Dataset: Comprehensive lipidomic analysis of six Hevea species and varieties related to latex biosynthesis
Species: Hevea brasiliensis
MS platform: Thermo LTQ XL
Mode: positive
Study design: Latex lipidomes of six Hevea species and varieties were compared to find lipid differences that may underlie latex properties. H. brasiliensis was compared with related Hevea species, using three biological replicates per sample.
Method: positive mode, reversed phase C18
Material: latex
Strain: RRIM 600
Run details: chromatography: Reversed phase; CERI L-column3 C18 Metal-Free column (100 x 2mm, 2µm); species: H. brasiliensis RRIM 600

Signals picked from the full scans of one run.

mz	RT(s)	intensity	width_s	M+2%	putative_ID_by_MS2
647.0	1406	1.5e4	14	-
646.8	1406	1.5e4	14	-
647.0	1406	1.4e4	14	-
646.9	1406	1.4e4	14	-
459.3	1406	1.4e4	18	-
647.1	1406	1.3e4	14	-
646.9	1406	1.3e4	14	-
647.0	1406	1.3e4	18	-
646.8	1406	1.3e4	14	-
647.0	1406	1.2e4	18	-
646.8	1406	1.1e4	14	-
646.9	1406	1.1e4	14	-
646.9	1406	9.7e3	14	-
415.1	1406	8.3e3	42	-
647.5	1409	1.3e7	14	13
648.5	1409	5.6e6	14	5
647.7	1409	3.3e4	14	-
647.7	1409	3.0e4	14	-
647.8	1409	2.7e4	14	-
647.7	1409	2.6e4	14	-
647.9	1409	2.1e4	14	-
647.0	1409	1.3e4	18	-
647.1	1409	1.3e4	14	-
814.7	1409	1.3e4	14	-
646.9	1409	1.1e4	14	-
371.1	1409	8.7e3	303	-
837.7	1413	2.0e5	18	13
832.7	1413	1.3e5	18	-
853.6	1413	5.3e4	18	-
647.5	1417	3.5e6	15	-
648.5	1417	1.6e6	15	-
968.8	1417	2.0e4	15	-
858.7	1420	3.4e5	19	30	C53H96NO7+
887.8	1420	1.5e5	19	-
879.6	1420	1.3e5	16	19
397.4	1420	9.8e4	23	-
818.7	1420	4.8e4	11	-
846.7	1420	4.3e4	16	18
741.7	1420	2.8e4	11	-
427.3	1420	1.0e4	20	-
497.2	1420	7.7e3	60	-
647.5	1424	1.9e6	16	-
863.7	1424	3.8e5	19	18
980.3	1424	7.9e4	16	-
712.7	1424	2.0e4	16	-
948.6	1424	1.4e4	16	-
429.1	1424	1.4e4	19	-
872.7	1424	1.3e4	16	-
503.1	1424	1.3e4	20	-
299.1	1424	7.7e3	24	-
1074.8	1428	3.4e4	16	-
1079.8	1428	1.6e4	20	-
884.7	1436	6.1e4	20	-
906.7	1436	4.7e4	16	21
470.3	1436	1.3e4	20	-
488.4	1436	1.3e4	20	-
922.7	1436	1.2e4	32	-
930.8	1436	1.1e4	16	-
699.6	1440	6.6e4	20	-
1038.8	1440	9.7e3	16	-
1011.8	1440	8.5e3	16	-
1224.9	1440	8.1e3	37	-
721.6	1440	7.0e3	16	-
851.7	1444	1.4e4	24	-
1229.9	1444	8.1e3	28	-
1259.6	1444	7.7e3	373	-
355.2	1453	8.0e3	20	-
1050.8	1461	1.6e4	16	-
1055.8	1461	8.6e3	16	-
1054.3	1465	8.6e4	16	-
397.4	1465	3.7e4	16	-
503.1	1465	1.1e4	16	-
1104.9	1465	9.0e3	20	-
1038.3	1465	7.4e3	28	-
341.1	1465	7.3e3	45	-
1076.8	1469	3.7e4	24	-
874.7	1469	1.6e4	20	-
1081.8	1469	1.5e4	20	-
916.8	1469	9.7e3	16	-
841.7	1469	8.3e3	28	-
865.7	1473	4.4e5	16	17
860.7	1473	3.9e5	16	18	C53H98NO7+
888.8	1473	3.3e5	20	18
881.7	1473	1.4e5	16	19
398.4	1473	3.3e4	16	-
429.3	1473	2.1e4	16	-
950.7	1473	1.2e4	16	-
750.6	1477	3.6e4	16	-
751.6	1477	3.0e4	16	-
768.7	1477	2.5e4	16	-
718.6	1481	3.2e5	16	15
690.6	1481	2.6e5	16	13
673.6	1481	1.3e5	16	14
413.3	1481	9.0e4	16	-
695.5	1481	6.6e4	16	-
711.5	1481	4.3e4	16	-
453.3	1481	4.0e4	16	-
481.4	1481	2.7e4	16	-
1226.9	1481	1.7e4	16	-
1231.9	1481	1.7e4	16	-
467.4	1481	1.5e4	12	-
549.4	1481	1.0e4	16	-
705.6	1481	9.0e3	20	-
695.5	1489	2.1e4	16	-
1036.8	1489	7.8e3	16	-
1037.8	1493	8.2e3	16	-
1030.8	1497	9.7e3	12	-
879.7	1497	7.1e3	16	-
1128.3	1501	1.1e5	16	-
886.8	1501	4.0e4	20	-
914.8	1501	3.0e4	20	-
704.6	1501	2.6e4	16	-
733.6	1501	2.3e4	16	-
427.3	1501	1.9e4	24	-
809.7	1501	1.4e4	16	-
1052.8	1501	1.3e4	16	-
429.1	1501	1.1e4	29	-
341.1	1501	8.6e3	57	-
1057.8	1501	6.9e3	16	-
1243.4	1501	6.6e3	16	-
1078.8	1505	3.0e4	20	27
1083.8	1505	1.2e4	25	-
697.2	1509	1.0e4	216	-
1106.9	1509	7.1e3	16	-
933.7	1513	1.4e4	16	-
716.2	1513	8.4e3	125	-
1233.9	1518	1.8e4	16	27
1228.9	1518	1.3e4	24	-
963.7	1522	3.3e5	16	23
1008.8	1522	2.1e5	16	25
980.8	1522	1.0e5	16	26
985.7	1522	6.4e4	16	24
1001.7	1522	4.8e4	16	-
291.2	1522	8.5e3	24	-
995.8	1522	7.2e3	37	-
694.6	1526	1.1e5	16	13
666.6	1526	9.7e4	20	-
649.6	1526	5.2e4	16	-
389.3	1526	3.3e4	16	-
893.7	1526	2.8e4	16	-
916.8	1526	2.6e4	28	-
888.8	1526	2.5e4	20	-
671.5	1526	2.4e4	16	-
894.7	1526	1.9e4	16	-
687.5	1526	1.7e4	24	-
1062.8	1526	1.4e4	24	-
443.4	1526	1.0e4	16	-
457.4	1526	9.9e3	16	-
219.1	1526	9.2e3	24	-
1067.8	1526	7.3e3	16	-
720.6	1530	2.3e5	16	15
692.6	1530	2.0e5	16	-	C46H78NO3+
675.6	1530	8.6e4	16	15
415.3	1530	5.6e4	16	-
697.6	1530	3.7e4	16	-
455.4	1530	3.0e4	16	-
713.5	1530	2.3e4	16	-
483.4	1530	2.2e4	16	-
469.4	1530	1.7e4	16	-
205.2	1530	1.6e4	16	-
593.5	1530	1.6e4	16	-
866.7	1530	1.3e4	20	-
205.1	1530	7.3e3	28	-
1202.3	1534	1.5e5	16	-
977.7	1534	1.4e5	16	22
1022.8	1534	4.7e4	16	30
999.7	1534	1.5e4	12	-
1015.7	1534	1.1e4	24	-
1317.4	1534	8.6e3	20	-
792.2	1538	1.5e4	344	-
905.7	1538	1.5e4	16	-
1192.4	1538	8.9e3	16	-
838.7	1542	6.9e3	16	-
700.6	1542	6.6e3	41	-
935.7	1546	6.6e4	16	21
991.8	1546	4.2e4	16	27
734.6	1546	2.6e4	29	-
706.6	1546	1.7e4	37	-
953.8	1546	1.4e4	12	-
403.3	1546	1.2e4	28	-
1080.9	1546	1.0e4	20	-
1036.8	1550	1.4e4	16	-
680.6	1550	1.3e4	41	-
709.6	1550	9.6e3	29	-
663.6	1550	9.3e3	29	-
1230.9	1554	8.0e3	25	-
949.7	1558	1.7e4	16	-
1005.8	1558	1.5e4	16	-
1277.4	1562	1.7e5	16	-
1276.4	1562	1.3e5	12	-
766.6	1562	3.6e4	16	15
894.8	1562	3.6e4	16	-
922.8	1562	2.4e4	16	-
1064.9	1562	2.3e4	16	-
413.3	1562	1.5e4	20	-
1069.8	1562	1.4e4	16	-
749.6	1562	1.1e4	16	-
1092.9	1562	1.0e4	16	-
787.6	1562	7.7e3	16	-
866.8	1566	1.3e4	28	-
1266.4	1566	1.3e4	12	-
920.8	1566	7.0e3	24	-
683.6	1570	2.1e5	12	-
907.7	1570	5.7e4	16	25
952.8	1570	4.8e4	16	-
1129.9	1575	9.0e3	49	-
694.6	1579	7.0e5	20	-	C46H80NO3+
684.6	1579	6.4e5	20	4
700.6	1579	5.7e5	16	10
728.7	1579	5.7e5	16	10
413.3	1579	5.4e5	20	4
677.6	1579	2.8e5	20	11
705.6	1579	2.4e5	20	7
417.3	1579	1.7e5	20	-
457.4	1579	1.0e5	12	-
699.6	1579	1.0e5	20	11
696.6	1579	8.6e4	16	-
721.6	1579	8.0e4	20	6
203.1	1579	7.3e4	20	19
715.5	1579	6.8e4	20	-
485.4	1579	6.7e4	12	-
471.4	1579	5.8e4	20	-
431.3	1579	5.5e4	20	-
265.3	1579	4.0e4	16	-
205.2	1579	3.5e4	16	-
595.5	1579	2.9e4	20	-
553.5	1579	2.4e4	12	-
219.1	1579	2.0e4	16	-
750.6	1579	2.0e4	20	-
621.5	1579	1.7e4	20	-
756.7	1579	1.7e4	16	-
720.6	1579	1.4e4	20	-
725.7	1579	1.3e4	20	-
443.4	1579	1.0e4	16	-
567.5	1579	9.9e3	28	-
607.5	1579	9.8e3	16	-
1382.2	1579	9.7e3	12	-
921.8	1579	8.8e3	32	-
341.1	1579	8.4e3	109	-
937.7	1583	6.4e4	16	24
714.6	1583	3.2e4	24	-
982.8	1583	2.9e4	20	-
954.8	1583	2.2e4	24	-
541.5	1583	1.3e4	24	-
959.7	1583	7.9e3	28	-
221.1	1586	7.5e3	28	-
683.6	1591	8.1e5	32	-
1350.4	1591	1.0e5	16	-
870.8	1591	2.2e4	12	-
1340.4	1591	1.3e4	16	-
896.8	1595	1.5e5	16	22	TG 54:6, C57H98O6 [M+NH4]+
708.6	1595	1.3e5	16	12
924.8	1595	9.5e4	16	-
431.3	1595	2.6e4	36	-
901.7	1595	2.3e4	16	-
599.5	1595	2.2e4	20	-
1341.4	1595	2.2e4	16	-
917.7	1595	1.7e4	16	-
951.8	1595	1.6e4	16	-
736.7	1599	1.5e5	16	14
691.6	1599	5.9e4	16	-
432.4	1599	3.1e4	16	-
1066.9	1599	2.1e4	16	-
838.7	1599	1.8e4	16	-
1071.8	1599	1.2e4	16	-
909.8	1603	8.9e4	16	-	C58H101O7+
954.8	1603	4.9e4	24	-
931.7	1603	1.0e4	24	-
883.7	1603	8.9e3	16	-
768.7	1603	7.9e3	20	-
894.8	1607	2.4e4	28	-
1424.4	1611	1.0e5	12	-
1540.5	1611	1.4e4	16	-
794.7	1611	1.3e4	20	-
1024.9	1611	8.5e3	36	-
1415.4	1615	1.9e4	16	-
1418.4	1615	1.5e4	20	-
820.7	1615	9.4e3	32	-
949.8	1615	7.3e3	32	-
939.8	1619	1.6e4	12	-
782.7	1619	9.8e3	40	-
877.8	1619	9.3e3	65	-
846.8	1619	9.3e3	16	-
331.2	1619	6.5e3	150	-
722.6	1623	3.0e5	20	13	C48H84NO3+
750.7	1623	2.4e5	16	14
898.8	1623	1.9e5	12	30
926.8	1623	1.2e5	20	19
705.6	1623	8.8e4	20	-
872.8	1623	7.0e4	16	21
445.4	1623	4.3e4	28	-
727.6	1623	3.0e4	20	-
485.4	1623	2.8e4	28	-
513.4	1623	2.0e4	12	-
601.5	1623	1.8e4	20	-
599.5	1623	1.7e4	16	-
499.4	1623	1.6e4	16	-
293.3	1623	1.3e4	12	-
205.2	1623	9.2e3	16	-
881.8	1623	6.8e3	28	-
728.7	1627	8.5e4	32	-
685.6	1627	1.7e4	20	-
1022.9	1627	1.7e4	20	-
919.7	1627	1.6e4	16	-
1498.4	1631	8.7e4	16	-
1488.5	1631	2.0e4	20	-
699.6	1631	1.2e4	40	-
730.7	1631	9.1e3	69	-
866.7	1635	6.9e4	16	-
867.7	1635	3.6e4	16	-
911.8	1635	3.4e4	16	19
956.8	1635	2.6e4	16	-
1366.4	1635	1.8e4	12	-
895.8	1635	1.7e4	24	-
1365.4	1635	1.2e4	20	-
796.7	1639	3.2e4	24	-
764.7	1639	2.0e4	16	-
737.7	1639	1.3e4	20	-
523.5	1639	9.4e3	37	-
459.4	1639	7.8e3	24	-
789.2	1639	7.3e3	303	-
822.8	1643	2.1e4	24	-
978.9	1643	1.9e4	12	-
1091.0	1643	1.8e4	20	-
685.6	1643	1.6e4	24	-
1011.5	1643	9.9e3	174	-
874.8	1647	8.3e4	16	-
1572.4	1647	6.8e4	16	-
1563.5	1647	2.8e4	16	-
903.8	1647	2.6e4	24	-
601.5	1647	2.5e4	20	-
848.8	1647	2.2e4	32	-
1487.1	1647	1.4e4	28	-
575.5	1647	1.1e4	12	-
790.3	1647	7.1e3	105	-
900.8	1651	2.0e5	16	-
928.8	1651	1.1e5	16	19
810.8	1651	3.1e4	24	11
397.4	1651	2.2e4	16	-
1439.4	1651	2.2e4	16	-
603.5	1651	2.0e4	16	-
537.5	1651	7.4e3	45	-
836.8	1655	1.5e4	24	-
1258.6	1655	1.5e4	291	-
745.3	1655	8.8e3	190	-
728.7	1659	6.1e4	73	-
1513.5	1659	2.4e4	16	-
913.8	1659	1.7e4	12	28
958.9	1659	9.8e3	49	-
698.2	1659	9.5e3	230	-
922.8	1663	7.0e4	20	-
1489.1	1663	2.7e4	16	-
1512.5	1663	1.2e4	20	-
1463.1	1663	8.1e3	16	-
894.8	1667	1.4e5	16	21
824.8	1667	4.9e4	20	-
850.8	1667	4.3e4	20	-
551.5	1667	2.1e4	20	-
876.8	1671	4.8e4	20	20
1587.5	1671	2.4e4	12	-
978.9	1671	1.6e4	24	-
577.5	1671	1.4e4	20	-
595.2	1671	1.3e4	258	-
249.1	1671	9.3e3	37	-
702.6	1671	7.5e3	41	-
223.1	1671	6.9e3	28	-
604.5	1671	6.8e3	32	-
519.1	1671	6.6e3	158	-
902.8	1675	1.3e5	20	-	TG 54:3, C57H104O6 [M+NH4]+
930.8	1675	5.9e4	20	-
1159.0	1675	3.1e4	16	-
685.6	1675	1.3e4	36	-
866.8	1675	1.1e4	37	-
864.8	1675	9.4e3	24	-
1491.2	1679	3.6e4	16	-
838.8	1679	2.0e4	49	-
1465.1	1679	1.2e4	24	-
1496.1	1679	1.0e4	37	-
792.2	1684	2.3e4	214	-
922.8	1692	4.9e4	16	-
852.8	1692	3.4e4	20	-
1006.9	1692	2.1e4	16	-
808.2	1692	1.5e4	226	-
1034.9	1692	1.1e4	28	-
1467.2	1692	6.7e3	24	-
878.8	1696	4.5e4	20	-	TG 52:1, C55H104O6 [M+NH4]+
904.8	1696	4.5e4	20	-
1493.2	1696	2.3e4	32	-
932.9	1696	1.7e4	36	-
414.3	1696	1.6e4	61	-
605.5	1696	7.8e3	45	-
1227.1	1700	5.2e4	16	-
1005.3	1700	8.7e3	44	-
223.1	1700	8.5e3	52	-
209.1	1700	8.1e3	85	-
892.8	1700	7.5e3	37	-
685.6	1704	9.3e3	24	-
664.4	1704	6.6e3	20	-
1229.1	1708	6.2e4	16	-
715.2	1708	2.6e4	372	-
